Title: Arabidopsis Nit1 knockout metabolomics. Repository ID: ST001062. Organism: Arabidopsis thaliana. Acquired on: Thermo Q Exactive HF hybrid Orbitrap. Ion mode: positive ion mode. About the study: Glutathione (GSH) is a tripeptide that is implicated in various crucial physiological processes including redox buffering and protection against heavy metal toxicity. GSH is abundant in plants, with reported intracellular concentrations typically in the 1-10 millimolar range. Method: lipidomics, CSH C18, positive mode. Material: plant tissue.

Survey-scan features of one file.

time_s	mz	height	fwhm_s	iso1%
717	209.0811	2.8e6	2	11
717	191.0706	2.0e6	2	11
717	784.5493	1.2e6	3	47
717	392.7786	1.1e6	2	25
717	369.3520	9.0e5	4	29
717	812.5815	8.4e5	3	55
717	406.7941	7.0e5	2	48
717	952.9062	5.0e5	2	76
717	985.8729	2.0e6	3	77
717	613.5716	6.8e5	3	50
718	914.8704	4.6e6	3	64
718	698.6613	4.3e6	3	56
718	864.8545	2.6e6	3	65
718	890.8701	8.6e5	3	69
718	477.4464	7.1e5	3	37
718	409.3836	5.2e5	3	-
718	327.3050	5.0e5	3	-
718	238.7209	1.0e6	3	-
718	217.1953	7.8e5	3	-
718	238.9717	7.1e5	3	-
718	341.3208	6.9e5	3	-
718	149.1327	6.0e5	3	-
718	238.7287	6.0e5	3	-
718	259.2423	5.7e5	3	-
718	381.3523	5.7e5	3	-
718	619.6187	3.1e6	3	57
718	1018.2891	8.8e5	2	90
718	636.6453	8.6e5	3	48
718	1020.2863	5.5e5	2	-
719	921.8408	1.1e6	3	62
719	1006.9397	2.0e6	3	88
720	150.0269	4.7e6	4	-
720	214.1020	1.4e6	10	-
720	545.5091	8.1e5	4	50
721	131.1626	3.3e6	14	-
721	868.6441	8.0e5	3	78
721	434.8255	6.7e5	3	64
721	994.9330	4.8e6	3	87
721	1020.9494	1.3e6	3	100
721	749.6969	4.4e6	2	61
721	1051.9200	3.4e6	3	82
721	766.7238	2.0e6	2	57
721	904.8847	1.2e6	3	60
721	1054.2988	7.7e5	2	184
721	1073.9781	7.0e5	2	79
721	261.7364	5.5e5	2	38
722	968.9175	1.3e6	3	73
722	1024.8169	6.0e5	2	152
723	687.6815	1.3e6	2	55
723	985.9433	1.2e6	2	-
723	902.8703	9.5e5	2	79
723	987.8876	7.6e5	3	81
723	878.8700	7.2e5	3	65
723	1091.8081	4.3e6	2	155
723	1091.3077	2.0e6	2	-
723	852.8546	7.2e5	2	64
724	1061.8259	1.2e6	1	130
724	397.3837	6.9e5	3	-
724	980.9388	5.9e5	3	81
724	1113.0114	1.9e6	2	94
724	279.1527	1.4e6	3	-
725	1128.3168	3.0e6	2	189
725	1013.9039	8.0e5	2	76
725	619.6185	5.0e6	2	48
725	681.6346	3.4e6	2	57
725	896.6750	2.0e6	2	59
725	613.5716	2.0e6	2	43
725	448.8411	2.0e6	2	66
725	698.6610	1.4e6	2	58
725	636.6451	1.2e6	2	45
725	429.3734	1.2e6	2	20
725	947.8574	1.1e6	2	69
725	987.8880	1.1e6	2	73
725	1098.8343	1.0e6	2	175
725	897.8410	7.7e5	1	69
725	1195.1257	5.4e5	2	75
725	415.4305	5.2e5	2	-
726	1165.3265	3.7e6	2	-
726	1135.8445	1.3e6	1	160
726	446.3716	1.2e6	5	16
726	868.6445	9.1e5	3	47
726	434.8256	6.0e5	2	58
726	1170.8255	5.9e5	1	-
726	129.7003	5.3e5	1	-
727	451.3579	8.1e5	3	-
727	1053.9357	5.5e5	2	78
727	766.7239	1.6e6	2	65
727	1027.9200	1.4e6	2	95
727	214.1021	1.3e6	4	-
727	445.3682	3.5e6	5	-
727	749.6969	3.1e6	3	71
727	687.6812	1.5e6	2	58
727	932.9158	1.3e6	3	65
727	1172.8533	8.7e5	2	189
727	395.3679	5.0e5	5	-
728	989.9031	5.0e5	2	-
728	956.9177	5.0e5	2	-
728	535.4308	2.0e6	3	36
728	930.9013	1.0e6	3	88
728	924.7064	9.9e5	2	49
